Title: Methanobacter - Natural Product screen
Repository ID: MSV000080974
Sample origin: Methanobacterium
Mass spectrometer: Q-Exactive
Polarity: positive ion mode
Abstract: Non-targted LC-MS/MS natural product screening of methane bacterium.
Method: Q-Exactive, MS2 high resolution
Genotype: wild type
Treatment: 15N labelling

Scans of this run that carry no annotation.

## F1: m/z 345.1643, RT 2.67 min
small peaks: 183.0989; 345.1645. mid-size peaks: 177.0883; 193.0832; 207.0989. big peaks: 153.0883; 165.0883; 181.0832; 195.0988.

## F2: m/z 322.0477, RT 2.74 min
small peaks: 290.0211. mid-size peaks: 278.0213. big peaks: 308.0316; 322.0476.

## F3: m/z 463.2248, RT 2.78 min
mid-size peaks: 205.0811; 237.1073. big peaks: 249.1071.

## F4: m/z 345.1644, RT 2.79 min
small peaks: 151.0729; 183.0992. mid-size peaks: 177.0886; 193.0835; 207.0993; 345.1652. big peaks: 153.0886; 165.0887; 181.0835; 195.0992.

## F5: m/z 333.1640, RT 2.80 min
small peaks: 195.0991. mid-size peaks: 151.0729; 193.0835; 333.1643. big peaks: 141.0885; 153.0885; 165.0886; 181.0834.

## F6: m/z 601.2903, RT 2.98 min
mid-size peaks: 106.1387; 119.1029; 222.2421; 233.8556; 234.9256; 237.1067; 255.9532; 337.1592; 383.7683; 423.0152; 580.6371; 581.1725. big peaks: 249.1069; 261.1065.

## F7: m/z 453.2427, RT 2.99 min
mid-size peaks: 151.0726; 181.0832; 183.0988; 225.1094; 239.1250; 253.1405; 283.1507; 357.1643. big peaks: 153.0883; 165.0883; 177.0883; 195.0988; 207.0989; 453.2427.

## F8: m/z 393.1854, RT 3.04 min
small peaks: 154.9913; 165.0884; 269.9831; 301.1375; 329.1331; 333.1640. mid-size peaks: 163.0726; 193.0832; 195.0989; 211.0938; 223.0940; 255.1199. big peaks: 139.0727; 151.0727.

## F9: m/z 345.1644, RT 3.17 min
small peaks: 151.0727; 183.0992. mid-size peaks: 193.0834; 207.0990. big peaks: 153.0885; 165.0885; 177.0884; 181.0833; 195.0990.

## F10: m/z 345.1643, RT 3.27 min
small peaks: 151.0729; 183.0992. mid-size peaks: 177.0886; 193.0835; 207.0992; 345.1650. big peaks: 153.0886; 165.0886; 181.0835; 195.0992.

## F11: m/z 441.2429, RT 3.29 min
mid-size peaks: 139.0728; 151.0730; 163.9166; 165.0871; 239.1253; 329.0477; 407.0254. big peaks: 153.0886; 165.0885; 177.0887; 181.0835; 195.0992; 207.0992; 345.1649.

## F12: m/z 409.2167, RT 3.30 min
mid-size peaks: 139.0728; 183.0992; 207.0992. big peaks: 151.0730; 153.0886; 163.0730; 165.0886; 177.0886; 181.0835; 195.0992; 227.1256; 239.1254; 345.1650; 409.2170.
